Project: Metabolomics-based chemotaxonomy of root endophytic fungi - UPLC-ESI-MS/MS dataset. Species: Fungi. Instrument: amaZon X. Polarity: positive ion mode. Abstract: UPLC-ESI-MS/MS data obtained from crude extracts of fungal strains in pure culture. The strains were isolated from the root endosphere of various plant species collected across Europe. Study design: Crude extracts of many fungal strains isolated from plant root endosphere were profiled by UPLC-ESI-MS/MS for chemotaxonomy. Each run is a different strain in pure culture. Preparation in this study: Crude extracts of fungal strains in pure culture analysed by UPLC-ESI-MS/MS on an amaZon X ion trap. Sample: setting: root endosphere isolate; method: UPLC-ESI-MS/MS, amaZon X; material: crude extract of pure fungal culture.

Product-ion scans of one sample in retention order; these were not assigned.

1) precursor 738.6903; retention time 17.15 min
- 259.061 33
- 276.145 42
- 277.174 22
- 558.428 100
- 559.462 38
- 560.469 31
- 561.351 15
- 576.414 51
- 577.295 10
- 718.933 12

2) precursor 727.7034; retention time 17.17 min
- 210.013 20
- 228.082 6
- 455.010 6
- 473.166 13
- 556.138 9
- 682.359 100
- 683.323 36
- 684.388 8
- 706.053 13
- 708.706 8

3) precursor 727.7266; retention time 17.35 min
- 210.064 24
- 455.085 16
- 555.235 21
- 655.241 20
- 662.115 14
- 681.836 21
- 682.310 100
- 683.383 39
- 684.502 22
- 710.272 11

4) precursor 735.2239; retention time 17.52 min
- 294.978 79
- 422.174 77
- 592.024 46
- 652.109 61
- 692.433 80
- 693.132 66
- 693.736 71
- 694.274 100
- 712.446 65
- 714.815 70

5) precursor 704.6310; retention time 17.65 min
- 232.028 12
- 350.015 45
- 350.987 15
- 367.964 8
- 476.895 8
- 477.107 19
- 563.461 8
- 577.213 100
- 578.247 20
- 682.322 14

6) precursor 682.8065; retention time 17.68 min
- 209.953 100
- 210.976 31
- 228.047 25
- 455.088 36
- 473.022 24
- 555.157 31
- 595.991 16
- 624.272 19
- 656.803 22
- 666.513 25

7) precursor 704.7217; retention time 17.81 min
- 232.005 19
- 350.001 100
- 351.016 17
- 477.156 11
- 495.084 5
- 577.216 39
- 578.226 9
- 625.992 4
- 684.959 8
- 688.085 7

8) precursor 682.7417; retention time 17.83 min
- 210.148 100
- 228.077 30
- 417.116 15
- 455.117 12
- 456.068 44
- 473.053 25
- 555.211 30
- 556.174 44
- 636.897 15
- 666.649 14

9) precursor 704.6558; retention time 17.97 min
- 231.992 21
- 349.924 71
- 351.022 8
- 476.947 25
- 478.149 18
- 494.928 13
- 577.164 100
- 578.163 36
- 579.154 12
- 675.271 7

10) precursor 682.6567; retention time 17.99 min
- 210.150 100
- 227.974 54
- 229.148 30
- 455.197 54
- 513.263 9
- 555.283 19
- 556.241 13
- 557.148 13
- 608.369 27
- 650.648 23

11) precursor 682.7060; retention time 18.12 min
- 210.003 100
- 227.900 31
- 228.091 16
- 229.018 24
- 327.996 25
- 429.241 12
- 454.938 18
- 455.999 17
- 555.145 32
- 623.272 10

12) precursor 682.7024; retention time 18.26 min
- 209.985 95
- 211.066 17
- 228.000 32
- 230.053 14
- 454.931 17
- 455.126 39
- 456.147 17
- 555.194 100
- 599.803 19
- 601.491 28

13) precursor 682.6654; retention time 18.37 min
- 201.116 54
- 210.002 100
- 227.885 28
- 455.057 21
- 473.053 11
- 553.585 21
- 555.082 43
- 638.085 18
- 641.986 9
- 664.960 13
